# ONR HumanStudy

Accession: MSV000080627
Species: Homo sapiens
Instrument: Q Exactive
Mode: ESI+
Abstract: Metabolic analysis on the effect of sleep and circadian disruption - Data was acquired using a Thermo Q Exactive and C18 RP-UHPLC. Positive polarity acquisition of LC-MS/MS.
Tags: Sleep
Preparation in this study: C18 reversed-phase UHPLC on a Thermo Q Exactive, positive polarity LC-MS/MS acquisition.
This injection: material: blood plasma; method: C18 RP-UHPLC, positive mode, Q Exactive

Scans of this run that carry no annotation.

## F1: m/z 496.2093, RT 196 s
303.133|100.00, 285.122|60.94, 243.116|52.49, 286.128|20.34, 301.122|16.27, 255.115|14.47, 304.139|14.26, 166.088|14.09, 225.080|12.18, 184.075|11.85, 123.118|8.81, 382.012|7.33, 201.013|7.24, 300.368|6.74, 88.969|6.56, 52.033|6.50, 125.006|6.32, 65.009|5.38

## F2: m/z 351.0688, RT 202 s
305.036|100.00, 241.075|33.15, 323.047|31.08, 287.031|19.27, 197.085|17.22, 262.994|16.78, 306.045|12.89, 199.028|8.86, 253.197|6.34, 328.055|5.96, 244.981|5.34, 198.024|5.33, 225.083|4.93, 123.118|4.24, 259.087|4.09, 223.066|3.91, 156.950|3.91, 181.086|3.70, 324.052|3.54, 75.877|2.84, 71.992|2.47, 53.016|2.46, 50.899|2.37

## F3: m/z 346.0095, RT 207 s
215.118|100.00, 112.099|83.59, 315.133|33.81, 283.107|33.20, 302.018|32.32, 241.097|25.85, 187.126|13.12, 283.173|12.26, 70.066|11.83, 217.030|11.55, 101.024|11.15, 301.158|10.94, 269.132|10.83, 186.048|8.87, 255.115|8.43, 172.031|8.36, 243.008|5.10, 174.011|4.71, 230.001|4.54, 285.127|4.36, 303.026|4.28, 273.121|4.23, 226.076|4.12, 113.104|4.07, 130.967|4.06, 81.071|3.76, 99.092|3.63, 116.951|3.61

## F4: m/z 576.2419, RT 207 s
471.172|100.00, 489.184|51.76, 172.943|41.75, 190.953|29.49, 472.177|25.98, 195.962|21.09, 490.195|18.43, 453.170|18.29, 435.160|15.65, 89.060|14.62, 213.973|14.39, 154.934|13.61, 473.183|7.03, 281.229|5.73, 494.196|5.11, 95.086|4.85, 81.071|3.99, 157.103|3.83, 299.247|3.75, 159.118|3.67, 213.953|3.49, 387.690|3.49, 364.402|3.43

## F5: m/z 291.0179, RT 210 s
133.065|100.00, 160.060|66.46, 132.066|42.87, 268.002|35.74, 286.012|19.41, 55.935|18.85, 194.003|15.56, 183.011|13.48, 209.998|11.93, 224.016|11.36, 134.070|10.00, 224.041|7.90, 223.980|7.68, 225.047|7.40, 114.056|7.38, 228.011|6.74, 269.010|5.67, 243.055|4.43, 86.061|3.58, 201.024|3.56, 105.071|3.44, 198.001|2.60, 233.118|2.05

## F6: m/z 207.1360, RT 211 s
84.960|100.00, 143.997|51.66, 102.970|22.94, 125.986|16.35, 120.981|8.06, 162.007|5.66, 207.136|4.64, 203.938|3.26, 167.013|2.90, 115.965|2.22

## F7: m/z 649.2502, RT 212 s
325.117|100.00, 264.268|59.03, 326.128|29.61, 281.132|14.23, 299.141|9.89, 265.276|8.03, 255.115|7.84, 184.076|7.65, 301.122|7.51, 266.108|7.06, 484.368|7.06, 243.060|6.90, 608.274|6.84, 472.837|6.45, 232.121|6.36, 105.144|5.31

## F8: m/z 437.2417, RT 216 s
174.149|100.00, 437.242|82.32, 156.140|21.48, 175.155|13.37, 98.097|4.95, 202.111|4.15, 123.119|4.00, 81.071|3.72, 295.099|3.37, 145.052|3.25, 89.060|3.12, 218.913|3.12, 74.923|2.83, 59.050|2.78, 59.932|2.69

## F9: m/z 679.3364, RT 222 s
192.102|100.00, 317.186|21.50, 301.154|20.48, 166.089|17.40, 389.172|17.14, 264.086|15.95, 266.102|15.30, 220.097|12.99, 193.108|11.88, 343.171|9.76, 204.105|9.74, 291.175|7.46, 344.177|7.10, 194.120|6.76, 248.094|6.52, 124.077|4.32, 184.076|3.20, 303.173|3.11, 390.181|3.10, 218.083|3.06, 367.170|2.87, 178.088|2.85, 327.175|2.72, 466.312|2.71, 464.290|2.67, 357.185|2.63, 318.190|2.16, 556.095|2.02

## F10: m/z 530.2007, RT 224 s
443.141|100.00, 172.943|45.73, 190.953|38.26, 425.130|36.25, 195.959|29.76, 213.969|26.03, 444.144|24.82, 407.119|14.03, 154.932|12.05, 345.174|9.53, 426.134|8.71, 327.163|7.87, 363.183|7.65, 445.141|6.45, 466.156|4.56, 408.122|4.13, 484.167|3.86, 56.965|3.46, 448.146|2.95, 136.924|2.88, 208.964|2.43, 253.195|2.37, 364.194|2.19, 177.950|2.14, 328.172|2.06, 427.139|2.03, 346.183|2.01, 218.978|2.01

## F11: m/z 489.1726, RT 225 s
443.142|100.00, 425.130|32.23, 444.144|25.39, 172.946|22.64, 190.956|16.63, 195.960|7.75, 363.189|7.05, 327.166|6.82, 154.934|6.77, 407.125|6.57, 202.110|6.38, 426.141|6.27, 345.178|5.84, 89.060|5.80, 213.971|4.87, 408.138|4.56, 153.955|3.89, 81.070|3.70, 231.880|3.47, 137.058|3.41, 467.096|3.37

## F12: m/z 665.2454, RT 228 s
315.101|100.00, 315.138|95.85, 188.071|73.58, 233.092|50.05, 443.145|32.18, 205.097|30.03, 333.107|29.52, 511.198|22.40, 172.076|21.58, 316.142|21.30, 101.023|19.43, 316.105|18.33, 232.084|15.84, 187.089|15.70, 215.085|15.12, 269.096|14.99, 529.207|14.50, 162.055|14.31, 341.112|12.95, 444.150|10.93, 425.133|10.82, 229.097|10.61, 291.102|10.08, 512.203|10.06, 189.074|9.65, 189.105|8.08, 287.143|7.26, 467.218|7.23

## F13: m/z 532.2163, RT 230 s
172.943|100.00, 195.959|90.53, 190.953|81.15, 445.157|74.56, 213.969|74.46, 427.146|27.59, 154.932|24.46, 486.184|20.86, 446.161|20.63, 409.144|9.20, 347.196|9.05, 428.156|8.61, 365.206|7.93, 89.061|7.44, 468.184|7.00, 136.923|6.22, 447.164|5.61, 56.966|5.16, 177.949|4.61, 174.940|3.08, 208.967|2.80, 196.964|2.73, 329.185|2.66, 218.976|2.64, 258.231|2.49, 197.958|2.34, 487.195|2.28, 366.211|2.13

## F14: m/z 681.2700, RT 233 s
299.138|100.00, 429.173|31.71, 300.146|29.64, 152.072|21.91, 281.220|6.40, 170.015|5.58, 138.902|5.19, 60.045|4.87

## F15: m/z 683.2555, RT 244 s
315.102|100.00, 511.201|37.65, 172.078|32.03, 300.147|27.83, 315.136|26.98, 333.149|26.68, 529.218|26.07, 231.116|24.85, 229.100|24.49, 188.074|23.51, 299.143|23.01, 317.116|22.38, 199.089|20.42, 299.107|20.20, 215.082|13.60, 187.089|12.48, 89.060|11.74, 162.093|11.43, 148.076|10.99, 316.106|10.95, 512.209|10.60, 547.229|10.04, 271.110|9.38, 162.056|8.77, 530.220|8.61, 429.167|7.67, 207.114|7.64, 205.100|7.06

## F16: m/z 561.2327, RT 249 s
299.102|100.00, 529.219|26.44, 300.110|15.16, 530.219|8.54, 531.229|8.48, 253.100|6.56, 89.060|5.63, 468.119|5.34, 532.526|4.82, 183.078|3.91, 50.980|3.00

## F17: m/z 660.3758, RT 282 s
448.320|100.00, 339.268|52.29, 110.061|50.00, 184.073|36.30, 449.324|32.32, 321.257|27.20, 466.340|16.49, 340.276|14.92, 215.181|9.66, 192.104|7.85, 225.167|6.68, 161.134|6.54, 133.102|6.35, 211.150|6.04, 229.161|5.50, 450.327|5.34, 135.118|4.93, 485.350|4.56, 467.343|4.54, 229.197|4.19, 149.134|3.86, 109.102|3.79, 101.945|3.71, 151.125|3.49

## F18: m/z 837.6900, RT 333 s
184.073|100.00, 86.096|22.45, 146.982|12.11, 125.000|4.33, 654.616|3.99, 185.077|3.62, 60.081|2.25

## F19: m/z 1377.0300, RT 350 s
184.073|100.00, 146.982|30.40, 86.096|22.46, 185.077|5.22, 125.000|3.80, 184.051|3.42, 95.086|2.36, 782.586|2.32

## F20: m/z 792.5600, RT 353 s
184.073|100.00, 146.982|36.50, 86.096|36.06, 185.077|7.64, 125.000|4.60, 81.071|4.06, 95.086|4.03, 57.071|3.77, 184.050|3.54, 67.055|3.15, 71.086|2.84, 93.070|2.48, 55.055|2.39

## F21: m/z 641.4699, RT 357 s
361.232|100.00, 362.236|21.36, 641.472|18.92, 325.211|4.22, 359.216|2.88

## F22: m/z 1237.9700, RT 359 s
361.232|100.00, 641.472|42.92, 642.474|16.66, 362.235|16.33, 619.490|8.34, 146.982|8.31, 325.217|4.58, 361.169|4.35, 86.097|3.78, 339.255|2.67

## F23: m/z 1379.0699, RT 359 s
184.073|100.00, 146.982|21.64, 86.096|16.93, 185.077|4.00, 125.001|2.35

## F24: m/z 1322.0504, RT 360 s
146.982|100.00, 86.096|89.26, 542.491|76.03, 666.485|49.29, 725.560|40.16, 543.495|31.30, 184.076|17.41, 726.569|15.54, 667.497|7.20, 936.715|5.63, 71.074|5.50, 1180.534|5.46, 221.202|5.20, 147.986|4.66, 550.722|4.61, 268.971|4.43, 770.122|4.38, 88.099|4.15, 210.018|4.12, 169.167|4.03, 310.742|3.99, 69.071|3.94, 140.953|3.89, 104.107|3.81, 74.950|3.72

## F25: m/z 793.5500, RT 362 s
184.073|100.00, 86.096|25.81, 146.982|25.71, 185.077|5.87, 125.000|4.16, 184.050|3.68, 542.502|3.36, 81.071|3.14, 95.086|3.11, 71.086|2.24

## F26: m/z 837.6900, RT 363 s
184.073|100.00, 86.096|36.25, 146.982|26.98, 654.613|8.57, 655.629|4.31, 778.619|4.14, 185.079|3.79, 125.001|3.57, 60.081|3.20

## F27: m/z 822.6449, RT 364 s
184.073|100.00, 86.096|25.93, 146.982|14.07, 185.077|4.50, 125.001|3.81, 184.050|3.08

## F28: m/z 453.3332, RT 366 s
187.037|100.00, 453.334|24.21, 188.040|13.06, 57.071|5.92, 71.086|2.86

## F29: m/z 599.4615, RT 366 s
599.465|100.00, 319.227|23.61, 97.101|16.16, 69.071|15.55, 321.246|13.72, 195.101|11.73, 83.086|11.20, 441.350|9.37, 153.164|8.94, 349.240|8.91, 95.086|8.74, 57.070|8.17, 73.029|8.16, 301.219|7.61, 53.959|7.39, 70.005|7.17

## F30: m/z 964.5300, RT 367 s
146.982|100.00, 86.096|60.99, 645.494|17.66, 646.493|6.82, 769.492|5.66, 91.923|5.33, 775.662|4.78, 57.071|4.59, 167.040|4.31, 329.797|4.29, 750.751|4.23, 377.770|4.12, 410.149|4.11, 473.579|3.89

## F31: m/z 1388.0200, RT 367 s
146.982|100.00, 86.096|52.39, 184.076|22.18, 645.494|6.24, 95.086|4.94, 586.392|4.25, 298.096|4.00, 57.071|3.85, 530.659|3.85, 147.987|3.80, 67.055|3.66, 81.070|3.63, 102.866|3.47, 136.020|3.44, 162.137|3.30, 218.796|3.27, 161.179|3.14

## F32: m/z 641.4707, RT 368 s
361.232|100.00, 362.237|22.05, 361.190|4.26, 89.060|3.52, 343.228|2.43, 615.148|2.19, 402.801|2.08, 57.071|2.03, 73.029|2.02, 59.050|2.00

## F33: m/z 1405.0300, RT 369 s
146.982|100.00, 86.096|62.50, 184.073|41.28, 645.496|6.31, 1145.242|5.86, 1269.005|5.29, 510.979|5.27, 775.601|4.78, 520.087|4.57, 57.071|4.41, 95.027|4.38, 431.727|4.38, 801.498|4.32, 922.129|4.27, 105.088|4.27, 158.181|4.17

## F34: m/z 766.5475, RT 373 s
184.073|100.00, 146.982|36.72, 86.096|27.91, 57.071|4.68, 81.071|4.55, 125.001|4.09, 185.078|3.27, 95.086|2.38, 69.071|2.35, 71.086|2.32, 67.055|2.10, 60.081|2.05

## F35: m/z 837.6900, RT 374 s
184.073|100.00, 86.096|43.38, 146.982|39.53, 654.614|8.64, 125.001|5.09, 87.100|4.67, 185.079|2.75, 655.621|2.66, 778.619|2.26

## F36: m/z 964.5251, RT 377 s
146.982|100.00, 86.096|61.28, 645.498|16.08, 646.499|6.61, 95.086|4.52, 105.070|4.32, 184.075|4.13, 229.771|3.94, 57.070|3.65, 435.803|3.62, 93.070|3.39, 91.055|3.21, 54.022|3.13, 134.111|3.09

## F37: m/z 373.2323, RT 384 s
327.226|100.00, 90.977|99.66, 328.234|25.17, 325.946|9.43, 245.229|8.74, 335.028|8.22, 356.194|7.89, 363.315|7.37, 122.849|7.06, 280.977|6.84, 231.030|6.79, 57.040|5.27

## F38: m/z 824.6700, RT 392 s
184.073|100.00, 86.096|25.73, 146.982|19.01, 125.001|3.63, 185.079|3.10, 104.108|2.20, 60.081|2.03

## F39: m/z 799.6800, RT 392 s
184.073|100.00, 264.268|20.45, 86.096|10.93, 265.276|7.03, 185.077|5.49, 146.982|5.32, 125.001|4.07

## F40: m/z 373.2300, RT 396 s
90.977|100.00, 327.226|89.99, 328.234|23.88, 241.983|6.56, 129.023|6.33, 251.307|6.24, 116.113|5.87, 290.854|5.87, 236.008|5.67, 122.944|5.14, 98.112|4.85, 83.013|4.79

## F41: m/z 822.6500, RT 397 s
184.073|100.00, 86.096|31.86, 146.982|26.42, 185.080|6.27, 125.002|2.58, 67.055|2.15

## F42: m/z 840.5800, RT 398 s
184.073|100.00, 86.096|36.04, 146.982|31.47, 185.079|3.90, 69.071|2.81, 97.102|2.49, 57.070|2.38, 346.816|2.36, 349.952|2.32, 125.001|2.27, 93.071|2.13, 256.107|2.07, 60.081|2.07

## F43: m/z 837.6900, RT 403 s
184.073|100.00, 86.096|51.37, 146.982|49.98, 654.626|11.94, 185.079|4.35, 226.954|3.22, 778.620|3.20, 655.624|3.10, 81.070|2.82, 93.070|2.71, 87.044|2.51, 655.506|2.46, 95.086|2.26, 282.223|2.16, 455.471|2.14, 239.138|2.12, 525.777|2.12, 508.990|2.03

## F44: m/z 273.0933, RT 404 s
273.093|100.00, 87.045|2.26, 150.104|2.03, 163.886|1.34, 175.856|1.29, 224.757|1.28, 82.014|1.10

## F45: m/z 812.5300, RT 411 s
184.073|100.00, 86.096|19.47, 146.982|17.25, 185.077|6.16, 125.000|3.67

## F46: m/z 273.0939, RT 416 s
273.094|100.00, 106.087|2.19, 150.104|1.97, 194.025|1.37, 251.037|1.19, 84.082|1.18, 90.977|1.12, 88.076|1.09

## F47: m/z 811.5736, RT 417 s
184.073|100.00, 86.096|22.55, 146.982|19.57, 185.077|7.87, 125.001|4.81, 60.081|2.86, 186.078|2.67

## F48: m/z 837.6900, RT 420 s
184.073|100.00, 146.982|61.77, 86.096|51.71, 654.628|10.08, 71.074|3.78, 185.079|3.59, 655.626|3.58, 778.618|3.48, 226.955|3.39, 125.001|3.13, 93.070|2.98, 79.055|2.75, 95.086|2.60, 67.055|2.56, 621.486|2.44, 73.029|2.26, 81.070|2.24, 512.671|2.20, 69.070|2.07, 549.646|2.06, 270.088|2.02, 444.919|2.02

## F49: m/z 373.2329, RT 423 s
327.226|100.00, 90.976|88.57, 328.233|10.39, 259.188|7.16, 109.959|6.87, 107.001|6.13

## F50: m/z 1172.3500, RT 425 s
184.073|100.00, 146.982|62.89, 86.096|47.95, 185.079|8.31, 81.070|4.88, 71.073|3.78, 95.086|3.52, 67.055|3.00, 597.493|2.72, 57.071|2.53, 615.237|2.34, 621.496|2.31, 125.001|2.09

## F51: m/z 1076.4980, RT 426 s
146.982|100.00, 86.096|60.01, 621.489|16.50, 805.566|5.62, 305.753|5.06, 311.684|4.97, 150.983|4.82, 122.104|4.44, 82.110|4.43, 85.104|4.22
